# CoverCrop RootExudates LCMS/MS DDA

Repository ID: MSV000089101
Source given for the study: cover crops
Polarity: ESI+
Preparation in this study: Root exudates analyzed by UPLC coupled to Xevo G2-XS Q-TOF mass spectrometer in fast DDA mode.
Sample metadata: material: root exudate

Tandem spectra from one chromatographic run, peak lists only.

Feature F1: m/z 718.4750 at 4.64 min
87.1041   80
302.0494   140
357.7287   64
496.1186   161
554.3280   93
584.3434   74
627.2862   83
630.8201   148
673.3306   64
718.4816   999

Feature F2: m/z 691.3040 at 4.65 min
145.0530   47
226.2052   49
379.1877   42
381.1996   70
430.2201   79
479.1522   44
531.8570   55
610.8704   55
619.3311   999
620.3266   175

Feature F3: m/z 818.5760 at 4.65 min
241.1489   742
288.1003   799
426.2119   771
473.2864   999
552.1326   914
715.4092   685
734.2391   914
747.1527   685
768.2972   657
772.8035   856

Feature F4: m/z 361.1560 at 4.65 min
114.0955   584
149.0957   461
155.1332   584
211.1576   676
221.1017   999
244.9546   461
245.0095   615
262.1381   600
270.1389   538
355.0233   553

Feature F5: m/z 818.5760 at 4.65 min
357.1289   164
370.1756   120
371.2138   110
510.7682   223
525.2112   113
646.5255   106
672.1223   110
680.3018   157
691.7424   175
818.5870   999

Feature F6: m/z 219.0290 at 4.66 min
128.0638   202
141.0105   180
143.0639   314
164.0164   413
171.0518   538
171.0623   999
179.0405   439
185.0732   275
186.0830   370
193.0544   239

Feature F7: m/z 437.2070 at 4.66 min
212.1113   624
220.8695   390
295.0567   796
319.1631   890
331.3529   515
366.0599   468
376.0525   406
420.2277   999
420.3353   546
437.2064   718

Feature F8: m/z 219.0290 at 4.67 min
116.0507   139
143.0613   146
143.0704   145
160.0679   106
164.0151   224
164.0240   185
171.0564   999
186.0781   225
187.0829   152
201.0456   107

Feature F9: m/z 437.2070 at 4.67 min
188.0468   415
244.0600   999
252.1091   350
273.1094   558
286.0989   363
329.2235   584
356.1453   376
361.0580   428
419.2331   597
420.2176   505

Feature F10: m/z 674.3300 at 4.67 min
114.0577   139
141.0743   109
417.8427   195
440.2377   210
518.2103   98
538.7307   92
552.2467   127
613.0655   92
630.1432   127
674.3311   999

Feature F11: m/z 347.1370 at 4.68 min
123.0791   954
131.0226   999
163.0039   636
209.1703   545
214.1018   591
219.1107   681
220.1688   795
247.0855   636
267.0387   659
329.3515   863

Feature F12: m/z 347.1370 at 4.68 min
82.0744   289
123.1116   289
156.0750   337
170.1179   301
197.1777   939
208.1735   409
249.1109   361
275.1779   505
276.0589   999
284.2199   313

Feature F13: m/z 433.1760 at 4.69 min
261.1405   999
295.1906   307
297.1505   471
299.1523   288
305.8429   279
343.2386   288
365.2833   413
375.2061   420
388.0052   528
391.1274   288

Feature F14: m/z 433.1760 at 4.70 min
206.0490   533
241.1479   701
261.1532   575
266.2193   519
314.9291   744
343.1823   561
347.1263   645
361.1826   645
375.2007   589
375.2143   999

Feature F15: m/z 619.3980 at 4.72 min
231.1649   472
408.9344   624
445.5039   874
482.7020   583
491.7469   430
513.3038   416
538.2937   999
593.1943   569
602.1840   430
611.3700   777

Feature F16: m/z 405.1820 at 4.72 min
224.0390   78
236.1679   146
263.1460   118
307.1496   110
339.1906   90
346.1654   100
352.9947   134
365.1952   999
376.2245   56
405.1832   156

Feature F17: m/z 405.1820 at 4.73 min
123.0414   72
139.0404   78
162.0785   69
208.1290   93
322.0747   71
347.2119   195
360.2294   80
365.1945   999
370.2621   116
405.1853   95

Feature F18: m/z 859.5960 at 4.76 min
314.2083   298
367.1127   298
490.8315   255
626.1719   351
740.0289   287
801.9067   330
813.7348   276
829.8864   276
841.9967   266
850.4306   999

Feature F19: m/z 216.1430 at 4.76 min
84.0287   999
88.9525   255
125.0930   265
126.0980   285
128.0543   489
130.0597   275
156.0982   398
166.1004   316
172.1087   408
214.0707   265

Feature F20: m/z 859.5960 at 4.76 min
145.0551   62
654.2145   45
688.4683   45
708.3199   45
809.6985   61
813.4335   45
838.3362   68
849.4441   64
854.4290   73
859.6027   999

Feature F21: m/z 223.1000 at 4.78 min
81.0391   107
83.0494   172
93.9767   133
96.9375   113
97.9446   293
97.9699   999
137.9639   199
196.1135   119
208.1167   275
209.1195   113

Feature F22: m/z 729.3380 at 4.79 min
229.1260   451
244.1263   403
255.0179   387
359.1739   483
477.1582   403
505.8111   677
556.0816   999
601.0786   612
625.4387   500
693.8545   483

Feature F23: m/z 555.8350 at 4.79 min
132.9625   292
282.1534   337
311.2269   337
350.8914   999
418.0841   314
441.7614   561
443.2219   303
508.3399   370
524.7570   550
540.3379   303

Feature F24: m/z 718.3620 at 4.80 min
122.0613   526
154.1028   472
247.0987   540
273.0913   891
431.0233   405
527.0627   999
554.3698   675
628.3787   432
673.3525   500
709.8159   486

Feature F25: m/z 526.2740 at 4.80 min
208.1916   710
217.0651   755
310.1761   888
348.1621   666
355.2126   666
378.1703   999
438.1882   688
467.1508   955
515.9913   733
518.3614   843

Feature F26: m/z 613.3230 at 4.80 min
269.1282   999
283.0937   690
358.1050   319
407.9863   309
438.7260   391
467.1551   433
572.0129   546
584.8479   340
607.0621   319
611.7913   371

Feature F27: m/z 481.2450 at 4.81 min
140.0664   894
210.1524   523
211.9799   523
354.8092   383
382.2716   407
396.1257   349
398.1666   349
399.8050   360
411.2799   999
424.2927   360

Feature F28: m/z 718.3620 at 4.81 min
167.0654   35
374.1290   47
510.2580   48
568.8150   53
583.2122   43
652.6669   52
655.6400   40
658.1440   40
673.0161   40
718.3650   999

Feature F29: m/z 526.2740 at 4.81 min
176.0622   366
184.1380   298
227.1840   468
228.1738   366
327.1317   425
366.1591   434
371.8080   366
394.2197   357
518.3360   391
526.2808   999

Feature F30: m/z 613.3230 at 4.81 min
253.0694   257
303.2510   486
467.0234   285
507.1191   340
526.0239   243
542.9942   313
565.3350   340
592.9332   306
604.2206   653
613.3180   999
